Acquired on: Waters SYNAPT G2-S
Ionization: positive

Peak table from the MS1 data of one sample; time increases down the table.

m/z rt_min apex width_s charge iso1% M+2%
345.852 16.71 8.2e2 53 - - -
309.859 16.71 6.9e2 45 - - -
308.870 16.71 6.4e2 88 - - -
357.838 16.71 6.4e2 36 - - -
492.780 16.71 6.0e2 56 - - -
613.156 16.71 5.7e2 56 - - -
367.797 16.71 5.6e2 28 - - -
425.796 16.71 5.5e2 56 - - -
484.761 16.71 5.4e2 48 - - -
496.331 16.71 5.2e2 21 - - -
486.762 16.71 4.5e2 45 - - -
462.762 16.71 4.2e2 56 - - -
574.695 16.71 3.8e2 23 - - -
343.837 16.71 3.7e2 32 - - -
373.815 16.71 3.7e2 28 - - -
554.755 16.71 3.4e2 16 - - -
396.791 16.79 1.3e3 48 - - -
301.842 16.79 1.1e3 28 - - -
411.757 16.79 1.0e3 45 - - -
324.835 16.79 9.8e2 28 - - -
434.778 16.79 7.2e2 89 - - -
454.792 16.79 5.8e2 28 - - -
365.102 16.79 5.7e2 40 - - -
424.781 16.79 5.4e2 51 - - -
408.851 16.79 4.9e2 20 - - -
239.876 16.79 4.8e2 23 - - -
439.790 16.79 4.7e2 64 - - -
387.814 16.79 4.3e2 25 - - -
464.749 16.79 3.7e2 64 - - -
468.749 16.79 3.6e2 35 - - -
480.946 16.79 3.0e2 36 - - -
341.834 16.85 6.8e2 56 - - -
464.273 16.85 6.1e2 28 - - -
424.789 16.85 5.8e2 51 - - -
457.767 16.85 5.8e2 61 - - -
456.762 16.85 5.6e2 48 - - -
429.799 16.85 5.2e2 56 - - -
370.840 16.85 5.1e2 61 - - -
405.848 16.85 4.3e2 112 - - -
363.862 16.93 7.0e2 81 - - -
554.256 16.93 6.3e2 28 - - -
262.863 16.93 5.9e2 25 - - -
381.822 16.93 4.8e2 44 - - -
400.812 16.93 3.7e2 36 - - -
426.792 16.93 3.3e2 84 - - -
392.816 16.98 1.7e3 44 - - -
401.804 16.98 1.0e3 109 - - -
385.802 16.98 6.8e2 15 - - -
464.779 16.98 6.0e2 60 - - -
311.836 16.98 5.7e2 140 - - -
408.828 16.98 4.7e2 35 - - -
325.833 16.98 4.6e2 44 - - -
275.893 16.98 4.4e2 28 - - -
553.748 16.98 4.4e2 88 - - -
496.717 16.98 3.6e2 33 - - -
419.770 16.98 3.5e2 20 - - -
340.833 16.98 3.1e2 33 - - -
367.802 16.98 2.7e2 31 - - -
337.255 16.98 1.9e2 20 - - -
402.803 17.04 1.2e3 20 - - -
329.845 17.04 1.1e3 247 - - -
399.800 17.04 1.1e3 84 1 43 -
334.819 17.04 9.7e2 31 - - -
305.864 17.04 6.8e2 61 - - -
454.785 17.04 5.8e2 64 - - -
340.841 17.04 5.6e2 31 - - -
397.831 17.04 5.6e2 36 - - -
368.832 17.04 5.5e2 59 - - -
474.771 17.04 5.1e2 88 - - -
428.036 17.04 5.0e2 64 - - -
341.840 17.04 4.5e2 36 - - -
447.772 17.04 4.2e2 23 - - -
447.806 17.04 4.0e2 40 - - -
376.854 17.04 3.9e2 68 - - -
269.875 17.04 3.3e2 49 - - -
461.764 17.04 3.2e2 79 - - -
485.767 17.04 3.1e2 53 - - -
379.824 17.12 9.0e2 43 1 36 -
560.269 17.12 8.3e2 15 - - -
318.856 17.12 7.0e2 53 - - -
429.235 17.12 5.8e2 105 - - -
391.808 17.12 5.3e2 79 - - -
331.839 17.12 3.7e2 71 - - -
577.240 17.12 2.3e2 25 - - -
348.889 17.18 5.9e2 99 - - -
407.790 17.18 5.3e2 56 - - -
460.802 17.18 4.5e2 61 - - -
395.829 17.18 3.1e2 33 - - -
405.790 17.18 2.4e2 25 - - -
561.264 17.26 6.5e2 99 - - -
360.884 17.26 5.8e2 56 - - -
479.740 17.26 5.6e2 92 - - -
496.342 17.26 5.5e2 44 - - -
487.764 17.26 5.1e2 33 - - -
310.867 17.26 2.4e2 28 - - -
404.803 17.26 2.3e2 21 - - -
367.836 17.31 1.1e3 68 - - -
407.827 17.31 6.0e2 48 - - -
462.780 17.31 4.3e2 36 - - -
362.926 17.31 3.2e2 68 - - -
403.799 17.31 3.2e2 23 - - -
447.767 17.31 2.3e2 28 - - -
453.799 17.39 3.5e2 33 - - -
602.727 17.39 2.8e2 72 - - -
472.763 17.39 2.3e2 31 - - -
309.865 17.45 1.0e3 96 - - -
345.856 17.45 4.8e2 35 - - -
477.773 17.45 4.3e2 36 - - -
524.751 17.45 4.2e2 33 - - -
697.241 17.45 3.4e2 43 - - -
473.833 17.45 3.2e2 164 - - -
413.797 17.45 3.1e2 36 - - -
387.831 17.45 3.0e2 36 - - -
464.282 17.45 2.7e2 44 - - -
399.829 17.45 2.6e2 31 - - -
337.861 17.51 9.3e2 99 - - -
402.815 17.51 5.9e2 40 - - -
463.273 17.51 5.4e2 81 - - -
409.817 17.51 5.3e2 68 - - -
427.763 17.51 3.8e2 28 - - -
401.817 17.51 2.9e2 53 - - -
459.769 17.51 2.9e2 36 - - -
359.808 17.51 2.8e2 43 - - -
333.819 17.51 2.2e2 31 - - -
357.842 17.59 8.8e2 44 - - -
628.247 17.59 4.8e2 36 - - -
527.159 17.59 4.7e2 119 - - -
696.222 17.59 4.4e2 76 - - -
556.719 17.59 4.2e2 48 - - -
635.138 17.59 3.9e2 59 - - -
409.789 17.59 3.4e2 48 - - -
408.854 17.59 3.4e2 61 - - -
501.756 17.59 3.0e2 31 - - -
529.758 17.59 2.9e2 16 - - -
299.832 17.59 2.6e2 48 - - -
401.766 17.59 2.4e2 31 - - -
385.845 17.64 1.1e3 44 - - -
447.812 17.64 7.1e2 33 - - -
347.844 17.64 6.2e2 87 - - -
330.846 17.64 5.5e2 176 - - -
437.817 17.64 5.1e2 196 - - -
408.822 17.64 4.6e2 25 - - -
518.323 17.64 4.5e2 40 - - -
411.792 17.64 4.4e2 84 - - -
507.749 17.64 4.3e2 51 - - -
364.823 17.64 4.0e2 31 - - -
467.803 17.64 3.3e2 48 - - -
375.806 17.64 3.1e2 31 - - -
480.781 17.64 3.0e2 25 - - -
576.232 17.72 7.4e2 132 - - -
373.814 17.72 4.3e2 20 - - -
370.051 17.72 3.4e2 147 - - -
446.780 17.72 2.4e2 28 - - -
467.814 17.72 2.4e2 41 - - -
240.881 17.78 6.6e2 81 - - -
377.852 17.78 4.7e2 20 - - -
340.844 17.78 3.4e2 97 - - -
390.815 17.78 3.2e2 48 - - -
555.252 17.78 2.7e2 23 - - -
509.749 17.78 2.4e2 33 - - -
465.812 17.78 2.1e2 31 - - -
466.753 17.78 2.1e2 43 - - -
557.730 17.78 1.7e2 36 - - -
158.964 17.86 5.3e2 165 - - -
347.857 17.86 3.7e2 40 - - -
613.149 17.86 3.2e2 25 - - -
507.780 17.86 3.2e2 16 - - -
469.790 17.92 6.4e2 116 - - -
393.823 17.92 3.9e2 84 - - -
350.895 17.92 3.9e2 31 - - -
375.853 17.92 3.7e2 100 - - -
463.774 17.92 3.1e2 28 - - -
328.874 17.92 2.8e2 59 - - -
628.240 17.92 2.1e2 35 - - -
477.781 17.97 5.5e2 64 - - -
329.839 17.97 4.3e2 40 - - -
135.003 17.97 2.7e2 76 - - -
444.842 17.97 2.6e2 36 - - -
411.800 17.97 2.4e2 49 - - -
427.789 17.97 2.0e2 31 - - -
402.803 18.05 6.7e2 44 - - -
696.241 18.05 6.0e2 40 - - -
308.858 18.05 4.4e2 44 - - -
409.826 18.05 4.2e2 76 - - -
377.856 18.05 4.1e2 56 - - -
492.771 18.05 4.0e2 56 - - -
314.880 18.05 3.1e2 56 - - -
325.865 18.05 2.5e2 77 - - -
335.867 18.11 9.6e2 56 - - -
554.253 18.11 5.9e2 25 1 35 -
527.152 18.11 5.8e2 96 - - -
463.264 18.11 5.1e2 77 - - -
363.821 18.11 4.5e2 36 - - -
407.784 18.11 4.4e2 76 - - -
484.116 18.11 3.4e2 41 - - -
438.829 18.11 3.0e2 40 - - -
380.825 18.11 2.8e2 61 - - -
430.909 18.11 2.7e2 36 - - -
421.783 18.11 2.5e2 40 - - -
508.103 18.11 2.4e2 31 - - -
